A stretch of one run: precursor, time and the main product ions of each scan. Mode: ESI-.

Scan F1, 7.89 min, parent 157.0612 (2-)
58.937 0.01
70.029 0.04
70.489 0.01
73.509 0.01
73.524 0.01
76.555 0.01
76.739 0.01
76.743 0.01
76.755 0.01
76.768 0.01
80.061 0.01
80.191 0.01
80.218 0.01
83.876 0.01
83.881 0.01
83.910 0.01
84.044 0.01
86.060 0.01
87.611 0.01
87.827 0.01
92.058 0.01
95.060 0.01
107.883 0.01
111.056 0.16
113.071 0.24
114.055 0.11
133.734 0.01
157.061 1.00

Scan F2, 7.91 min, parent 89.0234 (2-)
50.487 0.01
57.164 0.01
57.241 0.01
58.939 0.01
59.013 0.01
70.699 0.02
72.962 0.02
73.068 0.01
76.166 0.02
77.945 0.02
83.225 0.02
83.247 0.02
83.349 0.01
86.366 0.02
87.008 0.03
87.299 0.02
89.023 1.00
91.276 0.01
95.661 0.01
95.852 0.02
107.880 0.02

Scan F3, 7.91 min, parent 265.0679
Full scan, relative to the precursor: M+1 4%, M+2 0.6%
59.013 0.02
61.987 0.51
84.045 0.04
155.872 0.01
165.066 0.03
202.072 1.00

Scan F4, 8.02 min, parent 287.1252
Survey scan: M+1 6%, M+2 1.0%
72.045 0.01
84.045 0.01
116.071 0.33
126.019 0.03
126.056 0.01
128.107 0.06
155.119 0.07
172.097 0.06
181.098 0.02
181.135 0.01
185.093 0.02
199.109 0.33
199.145 0.03
225.088 0.09
243.101 0.06
243.135 1.00
287.125 0.25

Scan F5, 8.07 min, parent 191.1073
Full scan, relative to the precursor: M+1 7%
55.018 0.03
73.029 1.00
117.018 0.02
191.107 0.03

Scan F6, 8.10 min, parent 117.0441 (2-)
54.127 0.27
57.112 0.20
57.116 0.22
58.937 0.25
62.811 0.20
63.330 0.20
67.245 0.22
71.049 1.00
73.101 0.23
73.177 0.25
76.315 0.31
79.740 0.27
79.807 0.38
83.407 0.25
83.413 0.26
83.478 0.25
86.363 0.36
87.338 0.27
91.542 0.33
91.617 0.31
96.226 0.26
99.044 0.27
107.881 0.33
134.251 0.26
185.016 0.27
189.092 0.30
189.583 0.26

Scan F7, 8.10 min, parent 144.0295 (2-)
50.660 0.03
50.855 0.03
54.124 0.04
64.414 0.05
72.044 0.05
73.067 0.03
76.154 0.03
76.159 0.04
76.299 0.04
76.318 0.04
77.777 0.04
79.563 0.04
79.570 0.03
79.575 0.04
82.029 1.00
83.097 0.03
83.243 0.04
83.397 0.03
83.418 0.03
86.362 0.04
87.295 0.04
95.943 0.04
96.223 0.04
100.859 0.03
103.398 0.03
107.874 0.05
126.019 0.70
134.121 0.04

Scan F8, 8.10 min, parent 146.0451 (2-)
52.339 0.05
57.033 0.06
58.939 0.06
70.029 0.16
72.044 0.06
73.433 0.05
74.024 1.00
76.674 0.09
76.678 0.06
76.687 0.06
80.089 0.05
80.122 0.06
83.803 0.07
83.818 0.05
83.867 0.06
84.045 0.41
86.369 0.05
87.749 0.06
91.974 0.07
96.231 0.06
98.024 0.29
101.395 0.05
104.034 0.06
107.884 0.06
116.034 0.55
133.713 0.08
146.045 0.47
155.967 0.09

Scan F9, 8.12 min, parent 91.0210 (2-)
59.013 0.04
59.966 0.11
74.990 1.00
75.961 0.04
91.021 0.18
93.000 0.70
107.877 0.01

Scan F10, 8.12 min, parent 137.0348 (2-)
64.416 0.01
66.034 0.05
93.045 1.00
137.035 0.19

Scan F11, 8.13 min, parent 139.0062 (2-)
79.956 0.51
80.964 0.10
83.087 0.01
91.258 0.01
136.991 0.01
139.006 1.00

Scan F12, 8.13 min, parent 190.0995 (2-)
58.029 0.08
59.984 0.05
66.663 0.04
76.382 0.05
77.945 0.05
79.293 0.05
79.452 0.05
82.983 0.05
83.132 0.05
83.147 0.05
83.152 0.04
94.540 0.04
96.222 0.05
107.883 0.07
113.252 0.04
118.050 0.19
121.789 0.04
133.886 0.05
142.050 0.05
146.044 0.05
156.167 0.07
160.060 0.23
184.501 0.05
190.099 1.00
196.310 0.04

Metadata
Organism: Homo sapiens
Mass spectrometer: Thermo Q Exactive HF hybrid Orbitrap
Study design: Global polar stool metabolomics in children at high risk of peanut allergy, comparing those who developed peanut allergy with those who stayed tolerant. Stool was sampled in infancy and again in mid-childhood from the same children.
Clinical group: not peanut allergic (tolerant)
Material: feces
Time: infancy
Sample: chromatography: HILIC; SeQuant ZIC-pHILIC (150 x 2.1 mm,5um); allergic infant: Tolerant infant
Data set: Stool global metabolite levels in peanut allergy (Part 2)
